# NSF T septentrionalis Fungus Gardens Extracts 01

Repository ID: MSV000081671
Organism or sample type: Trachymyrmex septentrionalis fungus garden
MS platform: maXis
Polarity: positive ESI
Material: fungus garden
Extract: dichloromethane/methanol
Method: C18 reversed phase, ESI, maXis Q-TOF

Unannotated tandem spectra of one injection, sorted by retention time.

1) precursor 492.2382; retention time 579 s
346.1224   1000 / 347.1375   313 / 211.1060   280 / 202.0694   269 / 212.0528   263 / 212.1229   218 / 357.2246   212 / 359.2282   160 / 263.0813   151 / 492.2340   140 / 489.4252   117 / 193.0989   114 / 264.0965   111 / 358.2920   111 / 169.1275   110 / 328.1248   109 / 325.1192   97 / 275.2375   93

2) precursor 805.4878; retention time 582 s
415.1728   1000 / 527.2952   905 / 471.2374   897 / 472.2421   471 / 619.2889   458 / 528.2990   332 / 563.2180   296 / 675.3627   276 / 416.1879   233 / 205.1260   222 / 748.5113   220 / 529.3125   187 / 803.5352   187 / 731.4120   167 / 564.2245   158 / 417.1788   157 / 620.2920   148 / 803.4876   147

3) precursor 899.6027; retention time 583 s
899.6030   1000 / 219.1732   250 / 406.1870   183 / 601.5164   143 / 360.1792   107 / 523.4704   92 / 807.9985   88 / 602.5179   84 / 370.1642   83 / 604.5413   73 / 220.1819   68 / 388.1726   68 / 399.0224   64 / 378.1915   62 / 621.2160   59 / 896.0988   57 / 353.2148   49 / 421.2547   48

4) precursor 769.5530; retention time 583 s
352.1747   1000 / 334.1642   860 / 353.1822   245 / 579.5363   232 / 306.1632   220 / 408.2373   197 / 333.1548   138 / 332.1453   134 / 605.3989   129 / 421.2566   126 / 714.5033   119 / 712.4770   114 / 631.5648   110 / 289.1573   104 / 298.1393   102 / 316.1571   98 / 395.2006   96 / 199.1471   95

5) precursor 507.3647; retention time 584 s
507.3706   1000 / 395.2422   231 / 253.1116   155 / 296.2090   151 / 259.1547   135 / 349.0851   131 / 346.1182   130 / 445.2063   128 / 226.2214   127 / 491.0820   120 / 505.3271   117 / 371.2406   116 / 360.1560   110 / 493.2563   106 / 342.2085   104 / 450.3068   103 / 387.8144   99 / 505.4696   97

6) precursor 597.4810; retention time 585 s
264.1228   1000 / 488.2944   319 / 236.1272   225 / 262.1103   204 / 190.1214   199 / 282.1311   165 / 192.1363   157 / 376.1746   138 / 314.1888   121 / 489.3055   105 / 218.1168   101 / 193.1393   94 / 265.1302   80 / 268.1900   79 / 246.1095   70 / 207.0650   60 / 220.0988   57 / 221.0994   53

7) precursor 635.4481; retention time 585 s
635.4464   1000 / 633.4329   853 / 521.3080   292 / 523.3224   247 / 524.3274   212 / 522.3082   152 / 633.4944   131 / 409.1792   98 / 274.1068   85 / 575.4342   72 / 503.2895   69 / 269.2260   63 / 223.1470   62 / 267.1783   58 / 506.3101   56 / 251.1526   56 / 223.1063   53 / 217.1048   53

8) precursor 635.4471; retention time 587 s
635.4506   1000 / 633.4312   971 / 521.3052   412 / 523.3261   280 / 409.1813   242 / 524.3201   235 / 505.3115   198 / 503.2962   105 / 271.1046   99 / 258.1160   95 / 365.2938   91 / 185.1291   90 / 539.3790   90 / 410.1784   87 / 384.2813   86 / 178.1638   86 / 412.7970   82 / 233.2281   78

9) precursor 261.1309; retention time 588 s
230.8828   1000 / 202.1310   792 / 178.0859   781 / 187.1057   739 / 243.0345   666 / 184.0828   594 / 202.8589   573 / 219.1613   333

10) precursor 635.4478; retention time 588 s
635.4509   1000 / 633.4315   425 / 521.3132   154 / 633.4941   127 / 505.3214   115 / 391.1883   103 / 467.1414   95 / 299.1522   92 / 618.4400   91 / 466.1348   81 / 182.1494   78 / 334.1914   74 / 375.2514   73 / 444.2372   72 / 417.0346   69 / 485.2654   68 / 353.2871   64 / 523.3184   63

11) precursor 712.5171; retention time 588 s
523.4714   1000 / 524.4799   301 / 399.2653   298 / 480.3298   243 / 299.2599   189 / 340.2122   89 / 594.2490   86 / 400.2876   85 / 319.1301   79 / 279.0847   76 / 525.4852   72 / 368.1978   70 / 271.2202   68 / 322.2146   67 / 647.4286   67 / 709.4276   65 / 265.0710   61 / 626.5060   60

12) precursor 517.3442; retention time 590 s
363.1695   1000 / 307.1095   937 / 251.0476   764 / 364.1756   456 / 308.1128   113 / 419.2310   87 / 252.0530   73 / 377.1807   64 / 407.2546   64 / 204.1229   61 / 326.1169   59 / 515.3541   57 / 194.9966   51 / 181.0438   45 / 296.1592   45 / 437.2440   44 / 210.1201   41 / 208.1752   40

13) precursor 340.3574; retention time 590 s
340.3599   1000 / 256.2619   836 / 338.3420   197 / 191.1786   115 / 321.3102   115 / 220.1491   103 / 232.0619   97 / 270.2679   97 / 266.1350   84 / 298.2752   67 / 320.1664   53 / 220.2119   40

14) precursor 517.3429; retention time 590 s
307.1106   1000 / 363.1704   917 / 251.0471   463 / 407.2453   275 / 308.1053   132 / 364.1712   118 / 472.3832   95 / 419.2284   84 / 289.2901   82 / 275.2682   78 / 335.2995   74 / 270.8715   73 / 182.0463   72 / 181.0452   68 / 344.2052   67 / 420.2246   63 / 459.4236   59 / 376.2838   58

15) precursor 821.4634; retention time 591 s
821.4611   1000 / 229.1457   234 / 817.5499   221 / 468.7679   158 / 698.4538   157 / 638.4882   118 / 696.8970   116 / 819.5141   115 / 818.5380   111 / 818.6499   111 / 819.5718   111 / 336.1497   110 / 568.3347   102 / 655.4426   99 / 463.2323   97 / 474.1616   95 / 360.2219   94 / 523.2732   93

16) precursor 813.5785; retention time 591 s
380.1707   1000 / 381.1724   996 / 738.5038   755 / 362.1560   662 / 429.2799   662 / 389.2546   595 / 563.3579   537 / 211.1373   518 / 809.5460   482 / 647.2098   467 / 215.1440   444 / 506.3376   440 / 494.1931   428 / 421.2643   405 / 259.0800   374 / 621.4186   366 / 233.1744   358 / 387.2301   354

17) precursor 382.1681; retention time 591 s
298.3108   1000 / 199.9646   693 / 299.3134   298 / 380.3882   166 / 201.9592   74 / 200.9654   64 / 166.9851   59 / 300.3129   53

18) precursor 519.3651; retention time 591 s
519.3630   1000 / 407.2369   499 / 363.1693   242 / 251.0466   220 / 299.0583   123 / 307.1047   118 / 294.0841   82 / 377.1792   82 / 295.1203   81 / 307.1407   81 / 408.2394   77 / 207.0422   74 / 266.0757   73 / 364.1707   72 / 419.2458   70 / 451.2140   70 / 463.3045   70 / 337.1017   68

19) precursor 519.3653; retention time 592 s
519.3651   1000 / 407.2401   490 / 251.0513   352 / 190.9032   158 / 463.3037   92 / 262.0412   79 / 323.2409   74 / 177.1655   72 / 253.1839   68 / 284.0322   67 / 244.1200   62 / 408.2437   59 / 459.3510   59 / 409.2557   56 / 351.3129   55 / 438.2677   55 / 235.1727   54 / 279.2309   54

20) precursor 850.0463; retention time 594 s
807.9980   1000 / 575.5027   206 / 809.0009   161 / 577.5242   78 / 551.4987   72 / 847.6353   59 / 791.5768   57 / 847.5477   57 / 847.5829   53 / 576.5199   52 / 263.2357   51 / 302.2141   40 / 580.3879   38 / 846.6021   38 / 810.0193   36 / 391.1514   35 / 339.1168   35 / 540.1713   35

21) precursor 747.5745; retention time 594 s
747.5743   1000 / 745.5535   234 / 635.4479   96 / 203.1852   48 / 633.4310   40 / 649.1637   40 / 580.3342   38 / 210.0343   36 / 745.4463   36 / 664.3712   36 / 498.1429   33 / 241.0731   33 / 745.3300   32 / 573.2292   31 / 289.1522   31 / 497.2775   30 / 618.4239   29 / 242.0670   29

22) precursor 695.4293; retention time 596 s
695.4291   1000 / 523.4744   298 / 677.4749   123 / 692.4934   88 / 678.4654   82 / 524.4711   67 / 551.3303   63 / 566.3452   62 / 255.2084   54 / 552.3326   54 / 510.4539   48 / 230.1690   48 / 391.2511   48 / 459.4100   44 / 294.1309   41 / 680.5101   40 / 638.2820   39 / 309.3016   38

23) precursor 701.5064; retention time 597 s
701.5110   1000 / 699.4512   310 / 194.9977   153 / 589.3862   99 / 509.4443   95 / 590.3846   76 / 698.4442   65 / 505.3221   64 / 239.1029   46 / 487.3195   43 / 563.4949   43 / 455.3254   43 / 451.2437   39 / 533.3669   39 / 305.1408   38 / 203.0407   37 / 433.2567   37 / 404.2231   36

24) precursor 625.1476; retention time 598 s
402.0982   1000 / 459.1681   348 / 251.0877   252 / 458.1570   241 / 403.1081   234 / 349.1522   190 / 460.1555   162 / 308.1562   124 / 346.0399   107 / 307.1577   87 / 381.1386   76 / 294.0901   72 / 334.1260   63 / 350.1471   58 / 226.0644   57 / 309.1548   57 / 610.3714   55 / 307.1155   54

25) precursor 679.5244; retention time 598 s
391.2562   1000 / 521.3946   304 / 679.5280   303 / 392.2640   263 / 677.4630   227 / 595.4673   227 / 279.1283   226 / 551.3265   127 / 437.3391   126 / 409.2718   122 / 327.0784   114 / 251.1390   109 / 483.3362   97 / 579.3586   89 / 565.3352   76 / 411.2646   75 / 453.2219   74 / 410.2725   71

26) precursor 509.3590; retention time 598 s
509.3565   1000 / 397.2327   281 / 254.2471   208 / 382.8112   99 / 203.1775   91 / 342.2744   90 / 381.3260   90 / 506.4636   84 / 258.2137   83 / 356.1855   83 / 226.2141   81 / 213.0409   79 / 285.1034   78 / 439.3306   78 / 271.2759   77 / 483.2454   76 / 492.4135   75 / 406.3377   70

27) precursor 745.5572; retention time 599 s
745.5574   1000 / 633.4337   143 / 741.5032   124 / 743.5076   83 / 521.3008   72 / 241.0707   64 / 295.1158   56 / 504.2089   47 / 635.4459   45 / 742.5020   45 / 267.0919   44 / 290.0946   44 / 728.5472   42 / 301.1492   37 / 311.1943   35 / 465.1323   35 / 428.2702   34 / 225.0511   33

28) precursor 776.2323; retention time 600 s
355.0700   1000 / 299.0601   577 / 359.0280   535 / 356.0708   388 / 223.0626   287 / 719.5081   224 / 357.0693   218 / 360.0306   192 / 693.9942   189 / 225.0440   188 / 285.0110   175 / 429.0872   168 / 281.0481   164 / 371.1045   161 / 341.0191   150 / 608.2621   139 / 300.0657   120 / 266.9963   115

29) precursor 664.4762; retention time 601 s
664.4794   1000 / 552.3500   708 / 440.2335   433 / 351.2664   250 / 278.1388   232 / 336.2133   225 / 492.3319   206 / 510.3385   189 / 219.1750   175 / 622.4877   164 / 521.4534   160 / 380.2129   151 / 661.5076   138 / 661.4501   129 / 216.1345   128 / 508.3725   128 / 493.3377   126 / 392.2921   124

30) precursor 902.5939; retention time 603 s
902.5988   1000 / 601.5202   212 / 309.1393   112 / 843.5910   92 / 842.5640   89 / 602.5127   83 / 603.5295   81 / 604.5273   81 / 406.1891   64 / 900.6194   63 / 310.1395   56 / 739.4721   49 / 900.5803   47 / 840.5504   45 / 181.0806   43 / 809.0281   42 / 321.1381   39 / 344.2011   37
